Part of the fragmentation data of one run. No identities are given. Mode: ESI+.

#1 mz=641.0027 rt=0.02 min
[602.024,999]

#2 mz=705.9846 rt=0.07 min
[538.028,48], [582.019,58], [602.026,243], [603.021,48], [622.023,81], [644.009,999], [645.008,67], [705.981,347]

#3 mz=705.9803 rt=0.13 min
[582.012,46], [602.025,195], [622.038,44], [644.011,999], [645.015,194], [685.964,45], [705.981,447]

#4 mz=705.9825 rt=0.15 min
[582.019,108], [602.021,294], [603.024,123], [622.031,54], [643.938,44], [644.010,999], [645.015,170], [685.976,47], [705.981,399]

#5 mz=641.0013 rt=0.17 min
[455.986,128], [602.022,999], [603.018,275], [622.026,138]

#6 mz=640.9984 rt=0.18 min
[455.987,289], [540.014,183], [602.018,999], [603.023,175]

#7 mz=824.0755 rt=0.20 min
[143.032,140], [202.069,999], [203.053,198], [204.058,47], [644.008,353]

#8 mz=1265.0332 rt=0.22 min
[175.122,102], [203.055,45], [219.027,89], [337.172,999], [338.176,160], [342.139,82], [359.154,111], [364.124,148], [365.124,49], [375.129,171], [380.097,317], [381.087,57], [481.216,119], [482.218,65], [711.288,42]

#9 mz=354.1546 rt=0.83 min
[131.001,47], [140.024,44], [140.068,88], [155.026,63], [170.996,87], [174.090,155], [178.085,144], [192.102,967], [205.107,113], [219.017,50], [221.124,40], [264.123,323], [265.125,89], [306.134,40], [322.130,286], [323.132,46], [354.155,999]

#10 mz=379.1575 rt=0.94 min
[98.975,46], [155.028,84], [157.082,42], [161.029,45], [191.037,111], [200.044,238], [203.053,999], [216.122,147], [217.106,99], [245.100,117], [261.124,61], [297.143,75], [347.093,40], [377.138,45], [379.158,737]

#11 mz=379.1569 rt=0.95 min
[155.029,63], [191.037,102], [200.044,266], [203.053,999], [213.072,43], [216.123,249], [217.106,166], [219.019,49], [245.100,67], [297.142,51], [379.157,797]

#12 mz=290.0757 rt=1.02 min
[80.048,88], [81.036,53], [98.974,78], [104.012,55], [108.044,999], [109.031,113], [119.015,83], [127.041,146], [128.986,86], [152.022,70], [155.028,95], [158.996,193], [170.999,165], [177.005,61], [182.034,75], [183.001,51], [188.072,104], [200.043,134], [206.081,49], [288.136,48]

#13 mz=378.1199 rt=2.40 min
[98.976,62], [158.995,120], [213.041,56], [288.089,178], [319.109,55], [360.108,123], [378.117,999]

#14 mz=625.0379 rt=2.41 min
[477.990,42], [540.006,117], [622.029,999], [623.032,173]

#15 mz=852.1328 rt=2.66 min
[158.096,351], [159.102,57], [214.087,254], [231.113,999], [232.117,157], [275.077,59], [622.030,517], [623.034,67], [644.013,43]

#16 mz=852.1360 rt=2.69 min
[158.095,311], [188.072,124], [214.087,185], [231.082,106], [231.113,999], [232.114,123], [622.027,367], [623.030,119]

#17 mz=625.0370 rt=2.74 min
[477.989,43], [540.006,112], [622.029,999], [623.031,173]

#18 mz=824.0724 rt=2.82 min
[203.053,999], [204.056,119], [204.997,42], [644.011,452]

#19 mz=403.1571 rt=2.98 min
[115.959,47], [116.069,85], [138.055,57], [323.196,47], [333.078,90], [335.098,206], [401.188,46], [403.156,999]

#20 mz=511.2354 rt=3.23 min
[229.078,41], [267.131,44], [279.136,89], [311.104,44], [329.110,60], [349.187,127], [509.123,45], [509.175,52], [509.218,172], [511.236,999]

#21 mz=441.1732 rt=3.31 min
[137.061,48], [152.076,53], [185.041,46], [204.075,113], [216.066,48], [230.082,60], [259.077,63], [333.118,52], [377.103,52], [441.175,999]

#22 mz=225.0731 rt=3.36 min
[136.933,46], [154.065,437], [155.062,79], [180.079,45], [181.075,999], [182.079,104], [209.070,658]

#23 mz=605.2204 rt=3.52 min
[140.067,499], [158.091,21], [175.123,40], [219.021,37], [357.174,26], [358.150,22], [372.110,20], [383.274,31], [427.156,36], [428.143,23], [435.129,25], [442.154,33], [443.168,238], [444.179,46], [445.265,102], [446.273,24], [545.200,23], [561.164,32], [575.207,24], [602.221,23], [603.260,22], [605.219,999]

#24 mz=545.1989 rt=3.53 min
[140.073,49], [185.041,50], [324.158,208], [330.026,48], [335.096,134], [383.143,81], [386.147,45], [404.136,146], [407.084,46], [542.228,69], [543.242,171], [545.198,999]

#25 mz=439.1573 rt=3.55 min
[230.138,61], [307.119,65], [380.181,42], [419.151,38], [420.192,74], [439.157,999]

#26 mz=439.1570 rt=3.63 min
[164.108,112], [230.139,90], [357.180,141], [405.201,43], [437.236,999], [439.157,913]

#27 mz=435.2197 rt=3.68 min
[97.030,28], [131.000,24], [161.054,27], [165.127,32], [191.038,28], [194.117,25], [273.169,86], [274.173,42], [347.118,29], [435.221,999]

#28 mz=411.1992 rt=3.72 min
[97.031,13], [140.069,13], [203.048,11], [249.114,13], [249.150,15], [409.185,107], [411.198,999]

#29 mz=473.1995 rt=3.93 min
[203.052,185], [249.148,89], [293.134,100], [311.146,702], [312.152,141], [411.198,60], [471.226,30], [473.198,999]

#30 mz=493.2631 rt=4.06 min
[107.046,31], [268.104,37], [271.089,29], [299.008,31], [331.210,61], [491.233,49], [493.262,999]

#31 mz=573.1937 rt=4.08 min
[135.004,51], [301.632,49], [573.195,999]

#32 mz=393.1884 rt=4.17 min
[135.043,40], [171.117,40], [203.058,55], [393.188,999]

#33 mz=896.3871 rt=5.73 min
[261.037,82], [280.263,66], [298.274,999], [299.276,187], [558.302,142], [559.308,75], [734.335,306], [735.340,107], [896.390,261]

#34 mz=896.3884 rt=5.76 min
[261.035,88], [262.258,62], [280.261,120], [298.276,999], [299.276,226], [558.305,182], [559.299,42], [734.341,307], [735.334,122], [896.391,241]

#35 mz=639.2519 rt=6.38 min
[286.991,684], [287.995,49], [335.259,98], [437.191,43], [459.189,999], [460.194,177], [461.191,44], [639.252,278]

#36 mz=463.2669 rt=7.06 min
[170.080,43], [463.266,999]

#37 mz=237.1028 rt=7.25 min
[118.921,322], [136.931,999], [154.941,431], [172.951,217], [174.945,45], [190.961,141], [192.957,138], [210.969,76], [228.978,73]

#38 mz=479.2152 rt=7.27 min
[124.937,316], [142.949,166], [216.987,53], [337.205,45], [375.252,47], [461.206,999], [462.206,323], [477.303,46], [479.216,459]

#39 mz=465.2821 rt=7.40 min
[463.320,107], [465.281,999]

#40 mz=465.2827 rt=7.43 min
[135.002,54], [463.270,64], [463.317,294], [465.282,999]

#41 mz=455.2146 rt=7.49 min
[124.938,320], [142.948,118], [214.991,42], [216.986,61], [437.205,999], [438.209,340], [439.363,53], [455.216,487]

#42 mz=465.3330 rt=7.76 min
[93.070,55], [98.984,125], [119.084,40], [121.103,59], [155.012,155], [183.043,162], [191.182,48], [337.271,252], [338.278,57], [463.303,999], [465.333,679]

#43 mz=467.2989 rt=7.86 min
[105.071,65], [119.083,153], [133.103,126], [149.132,79], [175.148,212], [177.164,110], [189.162,218], [191.178,113], [251.135,69], [337.205,87], [407.344,74], [425.336,113], [435.335,66], [451.221,158], [465.335,999], [467.298,412]

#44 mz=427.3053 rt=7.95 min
[81.071,404], [90.977,380], [109.100,658], [121.099,531], [123.113,497], [133.100,678], [147.119,419], [149.130,741], [173.133,877], [187.144,385], [255.217,409], [311.302,458], [425.342,999]

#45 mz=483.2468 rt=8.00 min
[124.937,77], [170.979,513], [227.005,110], [437.203,736], [438.209,226], [463.228,68], [481.363,421], [483.246,999]

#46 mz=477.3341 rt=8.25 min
[190.966,36], [475.340,41], [477.332,999]

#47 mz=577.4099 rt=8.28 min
[317.178,87], [335.188,63], [397.346,999], [398.352,378], [399.350,55], [483.371,47], [574.529,53], [575.411,150]

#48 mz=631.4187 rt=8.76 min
[183.062,17], [227.126,14], [313.281,18], [501.196,16], [505.352,62], [506.354,42], [629.378,18], [629.423,14], [631.421,999]

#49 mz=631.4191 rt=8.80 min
[97.100,41], [123.041,63], [184.074,51], [505.349,133], [506.357,55], [629.418,58], [631.420,999]

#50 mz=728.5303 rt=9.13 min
[93.069,164], [94.066,161], [140.067,130], [167.141,303], [181.083,133], [184.073,999], [259.205,162], [264.231,156], [276.232,601], [277.216,373], [280.262,131], [294.243,347], [336.291,161], [337.275,248], [353.264,144], [401.268,351], [447.328,234], [449.335,199], [530.458,170], [548.466,237], [549.466,157], [629.442,235]

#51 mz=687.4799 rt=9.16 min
[143.067,36], [161.095,41], [184.072,47], [184.887,30], [239.124,28], [277.171,30], [313.274,63], [327.226,47], [337.273,48], [349.193,46], [351.215,57], [353.231,79], [377.266,42], [407.246,31], [409.257,39], [507.363,29], [549.490,133], [550.490,93], [589.475,34], [684.457,50], [685.461,428], [687.479,999]

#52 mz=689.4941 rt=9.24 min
[121.103,30], [149.125,38], [210.079,26], [239.237,28], [259.204,30], [313.279,37], [337.274,28], [353.230,70], [381.297,44], [409.258,49], [549.487,178], [550.487,58], [589.488,64], [686.473,66], [687.379,30], [687.480,205], [689.496,999]

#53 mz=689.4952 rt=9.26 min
[313.271,76], [409.252,56], [549.489,250], [550.488,61], [589.484,68], [687.479,295], [689.496,999]

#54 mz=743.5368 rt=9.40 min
[95.086,56], [109.100,51], [120.966,92], [164.008,114], [184.074,227], [263.235,54], [265.254,44], [306.284,46], [308.296,46], [337.272,51], [576.517,44], [577.513,75], [599.498,281], [600.507,118], [601.519,999], [602.523,417], [603.530,140], [645.462,51], [697.464,59], [740.510,143], [741.511,47], [743.527,47]

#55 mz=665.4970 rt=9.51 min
[181.082,13], [184.076,11], [193.086,25], [223.096,21], [283.264,40], [311.294,137], [312.295,26], [313.274,17], [331.187,12], [353.238,62], [354.247,19], [409.255,63], [410.279,18], [662.469,40], [663.476,92], [665.496,999]

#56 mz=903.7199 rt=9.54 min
[305.980,235], [463.354,999], [464.357,330], [465.362,50]

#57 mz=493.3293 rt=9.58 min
[385.272,263], [386.276,86], [403.285,15], [491.296,12], [491.373,14], [493.329,999]

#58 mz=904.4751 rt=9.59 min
[303.988,65], [305.980,999], [306.981,184], [307.982,61], [734.518,42], [738.505,50], [904.476,451]

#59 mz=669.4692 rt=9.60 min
[125.095,27], [171.104,34], [189.111,26], [227.130,53], [283.262,79], [311.295,223], [312.298,54], [317.211,68], [335.184,89], [335.213,46], [373.236,23], [391.206,34], [391.244,33], [397.220,26], [415.232,52], [483.367,40], [666.444,23], [666.493,54], [666.638,30], [667.451,176], [667.646,26], [669.470,999]

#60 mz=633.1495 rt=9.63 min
[123.043,18], [149.047,14], [221.118,14], [223.065,15], [224.066,19], [227.039,17], [269.001,14], [283.269,19], [285.011,18], [300.064,21], [301.061,21], [337.276,15], [355.071,35], [356.073,29], [357.068,59], [358.069,20], [360.027,16], [361.028,17], [373.099,14], [631.420,22], [631.475,19], [633.150,999]

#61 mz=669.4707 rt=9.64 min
[123.041,70], [134.106,35], [149.131,48], [171.103,37], [227.128,90], [283.264,75], [311.294,300], [312.297,89], [313.276,43], [317.206,89], [331.188,41], [373.231,64], [375.257,42], [397.216,39], [423.207,33], [483.370,48], [666.499,96], [666.640,53], [667.375,48], [667.458,486], [667.648,88], [669.471,999]

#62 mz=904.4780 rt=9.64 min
[104.109,45], [184.072,55], [289.987,46], [303.985,44], [305.981,999], [306.982,194], [307.984,53], [599.507,44], [603.535,42], [619.474,40], [804.552,50], [901.596,41], [904.477,499]

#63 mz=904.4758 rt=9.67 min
[104.107,49], [303.985,42], [305.980,999], [306.983,252], [307.987,53], [337.274,51], [600.512,42], [904.475,577]

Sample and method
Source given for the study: food metagenome
MS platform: maXis
Preparation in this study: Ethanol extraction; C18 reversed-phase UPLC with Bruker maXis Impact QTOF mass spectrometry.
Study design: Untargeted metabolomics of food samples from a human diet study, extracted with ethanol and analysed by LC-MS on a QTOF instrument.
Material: food
Extract: ethanol
Method: C18 RP-UPLC, Bruker maXis Impact QTOF
Project: ONR - Human Diet - QTOF
MassIVE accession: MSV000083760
